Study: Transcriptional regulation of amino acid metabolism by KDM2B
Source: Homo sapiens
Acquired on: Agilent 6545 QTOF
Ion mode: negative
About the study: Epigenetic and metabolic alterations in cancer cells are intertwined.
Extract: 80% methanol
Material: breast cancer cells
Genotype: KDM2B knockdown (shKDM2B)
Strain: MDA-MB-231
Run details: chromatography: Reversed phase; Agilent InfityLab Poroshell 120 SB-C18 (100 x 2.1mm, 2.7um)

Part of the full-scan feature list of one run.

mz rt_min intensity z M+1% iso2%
225.088 4.25 9.8e4 1 11 -
235.022 4.26 4.1e4 - - -
447.211 4.26 4.0e4 1 23 -
221.851 4.27 7.4e4 - - -
179.841 4.27 3.8e4 - - -
231.879 4.27 3.5e4 - - -
489.129 4.27 4.2e4 1 23 -
237.101 4.31 1.1e5 - - -
355.097 4.31 8.6e4 1 14 -
249.063 4.31 7.3e4 - - -
158.081 4.31 6.1e4 - - -
269.112 4.31 4.4e4 - - -
702.367 4.33 7.1e4 1 33 -
271.086 4.34 4.2e4 - - -
194.035 4.35 1.7e5 - - -
196.034 4.35 3.5e4 - - -
219.027 4.36 1.2e5 - - -
737.178 4.37 3.6e4 1 38 14
481.108 4.38 2.5e5 1 18 7
221.093 4.38 7.9e4 - - -
352.064 4.38 8.7e4 1 11 11
158.014 4.38 5.1e4 - - -
291.102 4.39 3.4e4 - - -
258.146 4.40 7.8e4 - - -
236.059 4.41 1.4e5 - - -
316.151 4.41 4.5e4 1 13 -
252.054 4.42 7.9e4 - - -
267.111 4.42 4.3e4 - - -
432.108 4.42 1.0e5 1 18 5
229.882 4.43 4.5e4 - - -
259.049 4.43 4.0e4 - - -
318.109 4.44 4.4e4 1 19 -
223.848 4.45 7.3e4 - - -
177.844 4.46 4.2e4 - - -
305.049 4.47 3.6e4 - - -
306.045 4.49 5.0e4 - - -
491.183 4.50 3.3e4 1 23 -
447.210 4.51 4.9e4 - - -
478.241 4.53 1.5e5 1 26 -
288.107 4.53 8.1e4 - - -
332.097 4.54 2.9e5 1 14 -
281.099 4.54 2.9e5 1 10 -
302.106 4.54 2.7e5 1 14 11
276.062 4.54 2.6e5 1 11 29
459.196 4.54 2.4e5 1 21 -
88.039 4.54 1.8e5 - - -
445.199 4.54 1.7e5 - - -
342.968 4.54 1.4e5 1 10 60
243.103 4.54 1.2e5 - - -
382.938 4.54 1.2e5 - - -
404.941 4.54 1.0e5 1 33 93
348.061 4.54 9.6e4 1 14 -
264.109 4.54 9.0e4 - - -
280.076 4.54 7.5e4 - - -
471.197 4.54 7.0e4 - - -
331.117 4.54 6.8e4 - - -
301.109 4.54 6.2e4 - - -
318.029 4.54 6.1e4 - - -
226.088 4.54 5.1e4 - - -
193.815 4.54 5.1e4 - - -
320.115 4.54 5.1e4 - - -
308.099 4.54 4.7e4 - - -
206.045 4.54 4.5e4 - - -
290.105 4.54 4.1e4 - - -
444.203 4.54 4.1e4 - - -
314.135 4.54 4.0e4 - - -
384.005 4.54 3.3e4 - - -
344.147 4.55 8.7e4 1 19 -
464.225 4.56 1.0e5 1 18 -
358.110 4.56 4.0e4 - - -
163.041 4.56 1.1e5 - - -
164.024 4.56 4.1e4 - - -
271.048 4.56 4.0e4 - - -
227.103 4.57 1.6e5 1 11 -
130.086 4.57 5.4e4 - - -
231.087 4.57 5.2e4 - - -
259.000 4.58 4.0e4 - - -
168.065 4.58 3.9e4 - - -
360.087 4.60 5.5e4 1 14 -
279.084 4.63 5.7e4 - - -
130.050 4.64 3.7e4 - - -
380.183 4.65 1.5e5 1 17 2
491.183 4.67 6.7e4 1 23 -
177.844 4.67 4.3e4 - - -
231.044 4.68 9.5e4 - - -
180.899 4.68 4.1e4 - - -
146.026 4.69 6.9e4 - - -
357.089 4.69 5.8e4 - - -
185.056 4.69 3.7e4 - - -
358.198 4.69 3.3e4 - - -
229.155 4.70 4.5e4 1 12 -
303.065 4.71 7.2e4 - - -
233.096 4.72 2.1e5 - - -
481.108 4.73 8.7e4 1 20 8
221.851 4.75 7.5e4 - - -
467.110 4.76 1.1e5 1 21 5
168.835 4.76 4.2e4 - - -
176.036 4.79 1.9e5 - - -
192.033 4.80 6.4e4 - - -
162.838 4.82 9.3e4 1 5 -
223.848 4.82 7.3e4 1 13 32
205.839 4.82 4.0e4 - - -
229.882 4.83 4.9e4 - - -
454.645 4.83 5.7e4 2 43 -
305.049 4.83 5.6e4 - - -
179.841 4.83 4.3e4 - - -
822.403 4.83 3.7e4 1 41 -
305.082 4.87 1.4e5 - - -
258.146 4.87 1.3e5 - - -
160.841 4.87 9.4e4 - - -
241.010 4.87 5.4e4 - - -
385.257 4.87 4.6e4 1 17 -
321.076 4.88 4.1e4 1 10 -
236.093 4.89 1.3e5 - - -
232.064 4.91 1.2e5 - - -
154.086 4.91 7.0e4 - - -
355.097 4.91 5.0e4 1 19 -
249.020 4.91 3.9e4 - - -
502.252 4.92 1.2e5 1 22 5
382.101 4.93 6.1e4 1 16 -
170.832 4.94 5.5e4 - - -
390.134 4.95 4.0e4 1 19 -
117.054 4.99 2.8e5 - - -
143.070 4.99 1.6e5 - - -
187.060 4.99 1.4e5 - - -
434.214 4.99 4.7e4 1 21 -
421.173 4.99 3.7e4 1 24 -
360.142 5.00 4.9e4 - - -
233.030 5.00 4.4e4 - - -
292.131 5.01 2.5e5 1 15 -
349.013 5.01 7.2e4 1 16 -
235.022 5.01 6.8e4 - - -
265.033 5.01 3.7e4 - - -
357.021 5.01 3.7e4 - - -
261.042 5.02 3.1e5 - - -
249.088 5.02 2.9e5 1 11 -
429.154 5.02 1.5e5 1 25 -
365.136 5.02 1.4e5 1 19 -
147.029 5.02 1.0e5 - - -
333.040 5.02 9.7e4 1 17 -
161.045 5.02 7.8e4 - - -
301.060 5.02 6.1e4 - - -
188.022 5.02 5.4e4 - - -
267.009 5.02 3.3e4 - - -
190.018 5.03 1.1e5 - - -
243.044 5.03 8.1e4 1 14 -
248.041 5.03 5.6e4 - - -
130.016 5.03 4.2e4 - - -
287.045 5.03 4.1e4 - - -
142.065 5.03 3.4e4 - - -
231.087 5.04 1.0e5 - - -
165.021 5.05 1.4e5 - - -
144.034 5.05 7.7e4 - - -
176.024 5.06 1.0e5 - - -
133.030 5.06 8.6e4 - - -
364.152 5.08 3.6e4 - - -
268.083 5.10 8.2e4 - - -
235.926 5.10 8.0e4 - - -
291.102 5.10 4.9e4 - - -
225.999 5.10 3.7e4 - - -
401.168 5.10 5.2e4 - - -
293.151 5.11 1.3e5 1 17 -
229.882 5.12 4.7e4 - - -
205.839 5.12 3.8e4 - - -
223.848 5.12 6.6e4 1 12 34
177.844 5.12 4.0e4 - - -
221.851 5.13 6.8e4 - - -
201.801 5.14 4.7e4 - - -
229.155 5.15 1.2e5 1 12 -
130.050 5.15 3.8e4 - - -
232.064 5.18 9.4e4 - - -
345.178 5.20 2.5e5 1 14 -
390.134 5.21 6.6e4 1 20 -
249.038 5.22 5.6e4 - - -
171.011 5.23 6.9e4 - - -
355.097 5.24 5.7e4 - - -
229.072 5.24 3.3e4 - - -
504.214 5.27 9.4e4 1 25 -
179.841 5.29 4.1e4 - - -
158.081 5.29 8.7e4 - - -
319.096 5.29 4.9e4 - - -
227.103 5.31 1.3e5 1 11 -
99.044 5.32 9.6e4 - - -
127.039 5.32 3.8e4 - - -
346.162 5.33 4.1e4 - - -
487.252 5.34 4.7e4 1 22 -
374.157 5.34 3.6e4 1 16 -
302.136 5.38 4.4e4 - - -
142.050 5.38 3.4e4 - - -
188.038 5.39 8.8e4 - - -
206.049 5.39 8.7e4 - - -
422.193 5.40 1.3e5 1 25 3
542.261 5.40 6.3e4 1 32 -
130.050 5.42 3.5e4 - - -
98.948 5.43 5.3e4 - - -
308.135 5.44 4.4e4 - - -
291.100 5.45 9.0e4 - - -
330.167 5.46 1.2e5 1 17 -
320.118 5.48 5.2e4 - - -
411.148 5.50 8.1e4 - - -
